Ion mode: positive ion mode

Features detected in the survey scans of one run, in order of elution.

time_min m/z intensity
1.50 139.988 8.9e1
1.50 147.942 7.4e1
1.51 100.507 5.4e1
1.51 201.972 4.4e1
1.54 532.975 3.0e1
1.55 146.063 1.1e2
1.55 277.029 1.1e2
1.55 361.952 3.7e1
1.55 397.001 3.0e1
1.56 460.025 5.5e1
1.56 396.043 4.9e1
1.56 700.029 3.9e1
1.56 331.921 3.4e1
1.56 414.014 1.2e2
1.56 146.064 1.1e2
1.56 732.051 8.2e1
1.56 413.004 6.8e1
1.56 253.964 5.3e1
1.56 229.967 4.9e1
1.56 968.982 4.3e1
1.56 467.966 4.0e1
1.56 387.977 3.3e1
1.57 476.002 1.1e2
1.57 178.034 1.1e2
1.57 251.962 6.6e1
1.57 261.055 6.5e1
1.57 292.990 6.3e1
1.57 145.050 4.2e1
1.58 497.968 1.2e2
1.58 229.028 3.2e1
1.58 189.038 3.1e1
1.59 252.970 9.4e1
1.59 289.976 4.2e1
1.60 412.008 5.3e1
1.60 448.848 4.1e1
1.61 452.843 5.2e1
1.61 298.084 4.7e1
1.61 130.049 4.5e1
1.61 226.971 3.0e1
1.62 340.994 3.7e1
1.62 285.937 3.0e1
1.62 217.958 5.4e1
1.62 271.014 3.0e1
1.63 231.973 9.8e1
1.63 233.968 5.1e1
1.63 306.960 4.3e1
1.63 382.845 3.2e1
1.64 257.967 9.3e1
1.64 171.970 6.1e1
1.64 258.983 5.7e1
1.64 450.846 5.2e1
1.65 327.964 3.0e1
1.66 229.969 6.0e1
1.67 169.974 1.2e2
1.67 252.971 1.2e2
1.67 281.052 6.8e1
1.67 188.974 3.5e1
1.67 183.963 5.1e1
1.67 384.835 3.2e1
1.68 149.932 4.7e1
1.68 116.954 3.5e1
1.70 185.970 9.3e1
1.70 298.087 3.2e1
1.71 187.972 4.0e1
1.72 382.838 4.6e1
1.73 182.963 8.5e1
1.73 380.840 3.4e1
1.73 385.839 3.3e1
1.73 385.848 3.7e1
1.73 223.980 3.2e1
1.74 149.935 5.0e1
1.74 381.843 3.0e1
1.75 147.941 6.3e1
1.75 223.067 3.3e1
1.75 383.838 3.1e1
1.76 124.039 7.0e1
1.76 383.842 3.4e1
1.77 341.030 5.5e1
1.79 125.969 4.9e1
1.79 185.982 4.5e1
1.79 223.063 3.6e1
1.81 173.986 3.9e1
1.83 312.127 4.5e1
1.83 380.842 3.9e1
1.84 147.044 7.2e1
1.84 166.060 6.7e1
1.84 123.044 5.6e1
1.84 183.085 1.3e2
1.84 213.969 6.0e1
1.84 307.078 5.1e1
1.84 241.152 5.0e1
1.85 171.991 6.3e1
1.85 140.953 5.5e1
1.87 380.836 4.2e1
1.87 384.842 4.0e1
1.89 149.936 4.5e1
1.90 138.979 6.0e1
1.90 386.841 3.5e1
1.90 384.836 3.5e1
1.92 125.965 4.9e1
1.93 268.101 4.8e1
1.93 188.975 3.5e1
1.95 182.962 6.2e1
1.95 147.939 6.1e1
1.95 192.050 3.6e1
1.95 507.987 1.0e2
1.95 140.950 6.0e1
1.96 160.080 3.7e1
2.00 133.105 1.3e2
2.01 114.960 6.5e1
2.02 140.034 8.2e1
2.03 137.964 4.9e1
2.04 101.507 3.7e1
2.05 139.988 9.0e1
2.05 185.988 4.3e1
2.05 383.838 3.8e1
2.06 116.960 5.0e1
2.06 385.840 3.0e1
2.07 384.841 4.0e1
2.07 100.958 3.7e1
2.08 125.966 5.1e1
2.09 154.967 7.6e1
2.09 133.975 5.0e1
2.09 382.840 4.2e1
2.10 187.979 3.0e1
2.11 178.993 4.1e1
2.11 180.088 1.1e2
2.11 147.930 4.1e1
2.11 384.834 3.5e1
2.12 342.139 1.1e2
2.13 281.897 3.2e1
2.14 163.991 1.2e2
2.15 284.957 1.2e2
2.15 289.015 1.1e2
2.15 199.926 9.2e1
2.15 258.935 9.0e1
2.15 450.044 3.8e1
2.16 372.900 1.1e2
2.16 294.933 1.1e2
2.16 376.900 9.1e1
2.16 277.956 7.2e1
2.16 215.463 6.8e1
2.16 282.935 6.7e1
2.16 507.965 6.4e1
2.16 542.930 4.7e1
2.16 249.923 4.6e1
2.16 311.958 4.5e1
2.16 423.936 4.4e1
2.16 405.921 4.0e1
2.16 168.965 3.4e1
2.16 333.930 3.3e1
2.16 431.916 3.2e1
2.16 241.462 1.3e2
2.16 239.464 1.2e2
2.16 169.966 1.1e2
2.16 336.926 1.1e2
2.16 479.925 1.0e2
2.16 142.770 1.0e2
2.16 388.930 1.0e2
2.16 472.930 9.4e1
2.16 231.478 8.0e1
2.16 142.869 7.6e1
2.16 170.964 6.6e1
2.16 378.917 5.2e1
2.16 379.930 5.2e1
2.16 290.922 5.2e1
2.16 238.955 5.0e1
2.16 525.943 4.5e1
2.16 517.894 4.2e1
2.16 544.919 3.7e1
2.16 212.927 3.3e1
2.17 147.950 1.3e2
2.17 372.906 1.2e2
2.17 142.297 1.0e2
2.17 524.954 5.6e1
2.17 235.003 5.4e1
2.17 109.984 3.1e1
2.18 301.975 4.5e1
2.21 254.159 1.2e2
2.21 154.969 8.1e1
2.22 116.955 3.2e1
2.22 386.834 3.4e1
2.25 297.081 5.3e1
2.26 142.990 6.0e1
2.26 101.010 3.3e1
2.27 182.963 7.3e1
2.28 286.138 8.4e1
2.30 281.050 3.8e1
2.30 381.837 3.0e1
2.31 384.838 3.8e1
2.32 382.837 4.4e1
2.33 247.986 3.5e1
2.33 386.840 3.3e1
2.33 191.034 3.2e1
2.33 228.074 3.0e1
2.34 508.195 4.5e1
2.34 149.023 3.1e1
2.35 193.001 1.0e2
2.35 185.999 9.4e1
2.35 305.118 7.4e1
2.35 194.994 5.3e1
2.35 189.991 5.0e1
2.35 164.071 3.2e1
2.35 119.958 3.0e1
2.36 321.092 8.9e1
2.36 339.059 3.7e1
2.37 380.835 3.7e1
2.38 130.965 4.5e1
2.38 291.082 5.2e1
2.39 178.991 4.0e1
2.39 306.035 3.8e1
2.40 309.040 3.2e1
2.41 355.053 8.2e1
2.41 275.109 6.1e1
2.41 149.933 5.3e1
2.41 357.046 3.4e1
2.42 128.952 7.4e1
2.43 177.053 4.0e1
2.43 100.958 3.9e1
2.43 266.147 3.3e1
2.44 138.979 9.4e1
2.44 223.062 3.3e1
2.45 178.991 4.1e1
2.45 383.838 3.5e1
2.47 116.959 4.1e1
2.49 131.050 1.2e2
2.49 485.210 7.3e1
2.49 103.054 4.7e1
2.49 149.060 6.1e1
2.50 196.061 8.2e1
2.50 178.050 4.0e1
2.50 394.197 4.0e1
2.50 100.077 3.0e1
2.51 223.059 3.4e1
2.52 383.843 3.9e1
2.52 146.062 3.0e1
2.53 206.000 4.3e1
2.54 140.951 6.7e1
2.54 130.967 5.2e1
2.54 384.833 3.5e1
2.54 383.836 3.4e1
2.54 385.838 3.2e1
2.55 140.995 1.2e2
2.56 177.055 4.0e1
2.57 116.969 3.8e1
2.57 142.005 3.2e1
2.58 256.047 4.1e1
2.59 217.104 3.8e1
2.60 281.052 3.5e1
2.63 100.960 3.4e1
2.65 382.842 4.6e1
2.65 281.046 3.1e1
2.66 385.838 3.3e1
2.67 182.960 6.5e1
2.68 415.118 3.5e1
2.70 149.936 5.1e1
2.70 383.835 3.6e1
2.71 281.051 3.3e1
2.71 177.055 3.4e1
2.71 377.838 3.0e1
2.74 119.960 3.5e1
2.75 147.935 6.0e1
2.75 380.844 3.5e1
2.75 379.841 3.1e1
2.76 125.966 5.8e1
2.76 156.990 3.0e1
2.77 185.984 3.1e1
2.78 297.076 3.7e1
2.78 296.002 3.6e1
2.78 135.970 3.1e1
2.79 536.021 1.1e2
2.79 238.091 6.3e1
2.79 220.082 6.0e1
2.79 538.019 4.9e1
2.79 188.108 3.8e1
2.80 355.111 1.1e2
2.80 182.964 6.7e1
2.80 100.961 3.9e1
2.80 226.531 3.6e1
2.81 113.964 1.2e2
2.81 319.127 1.1e2
2.81 140.953 7.4e1
2.81 137.965 6.3e1
2.81 142.991 5.3e1
2.82 386.841 3.8e1
2.82 149.933 5.7e1
2.82 384.840 3.7e1
2.83 147.939 6.5e1
2.85 135.102 1.3e2
2.85 314.179 1.2e2
2.85 351.071 9.3e1
2.85 193.016 6.8e1
2.85 380.841 3.7e1
2.85 399.079 3.6e1
2.86 178.035 4.0e1
2.86 281.051 3.2e1
2.90 285.988 8.5e1
2.90 284.993 5.0e1
2.91 248.970 9.2e1
2.91 213.035 4.1e1
2.92 289.993 1.1e2
2.92 157.975 7.9e1
2.92 201.966 3.4e1
2.93 159.968 4.2e1
2.96 114.959 6.4e1
2.96 380.837 4.3e1
2.96 177.055 3.6e1
2.97 298.093 6.1e1
2.97 382.839 4.0e1
2.98 383.844 3.5e1
2.99 142.990 4.9e1
2.99 147.934 6.5e1
3.00 485.116 7.6e1
3.01 627.301 4.1e1
3.01 462.108 3.9e1
3.03 621.879 3.8e1
3.04 474.974 8.5e1
3.04 316.945 5.8e1
3.04 470.977 5.7e1
3.04 916.070 4.5e1
3.04 1376.015 3.5e1
3.04 236.947 3.5e1
3.04 448.974 3.4e1
3.04 318.938 3.3e1
3.04 796.900 3.0e1
3.04 392.149 8.9e1
3.04 132.048 8.2e1
3.04 516.984 6.8e1
3.04 325.091 6.3e1
3.04 536.129 6.3e1
3.04 451.974 5.3e1
3.04 449.980 4.9e1
3.04 114.037 4.7e1
3.04 145.050 4.5e1
3.04 103.057 4.1e1
3.04 374.070 3.7e1
3.04 640.039 3.5e1
3.04 625.877 3.5e1
3.04 460.000 3.3e1
3.04 622.867 3.1e1
3.04 196.048 3.0e1
3.05 132.049 9.1e1
3.05 712.951 5.5e1
3.05 899.026 3.5e1
3.05 692.005 3.2e1
3.06 804.118 1.3e2
3.06 330.211 7.7e1
3.06 493.975 7.1e1
3.06 803.115 7.0e1
3.08 495.968 4.6e1
3.09 381.070 1.3e2
3.09 100.959 3.2e1
3.09 126.967 3.0e1
3.10 140.953 9.3e1
3.11 114.958 4.7e1
3.12 425.049 1.1e2
3.12 155.032 4.1e1
3.13 384.021 9.9e1
3.13 139.988 9.4e1
3.13 389.002 9.2e1
3.13 339.987 9.2e1
3.13 154.026 6.8e1
3.13 390.993 4.3e1
3.13 297.082 4.2e1
3.13 178.993 4.0e1
3.14 690.254 8.8e1
3.14 209.091 7.3e1
3.14 221.092 6.7e1
3.14 192.062 6.5e1
3.14 485.155 5.5e1
3.15 146.061 8.7e1
3.15 413.141 8.0e1
3.15 237.087 5.4e1
3.15 382.837 3.4e1
3.15 191.034 8.1e1
3.15 185.978 3.5e1
3.17 177.057 3.9e1
3.18 186.980 9.3e1
3.18 307.168 7.9e1
3.18 182.963 6.6e1
3.19 125.965 5.6e1
3.20 140.995 1.1e2
3.20 383.843 3.3e1
3.20 333.140 6.6e1
3.21 147.938 6.7e1
3.23 133.976 6.2e1
3.25 142.992 5.0e1
3.26 141.991 3.0e1
3.26 147.933 6.6e1
3.26 236.992 3.1e1
3.27 176.969 6.1e1
3.27 383.845 4.5e1
3.28 339.058 5.4e1
3.30 125.967 4.9e1
3.31 114.092 3.7e1
3.31 554.029 1.1e2
3.31 218.121 8.8e1
3.31 184.115 8.3e1
3.31 862.224 6.6e1
3.31 297.082 5.2e1
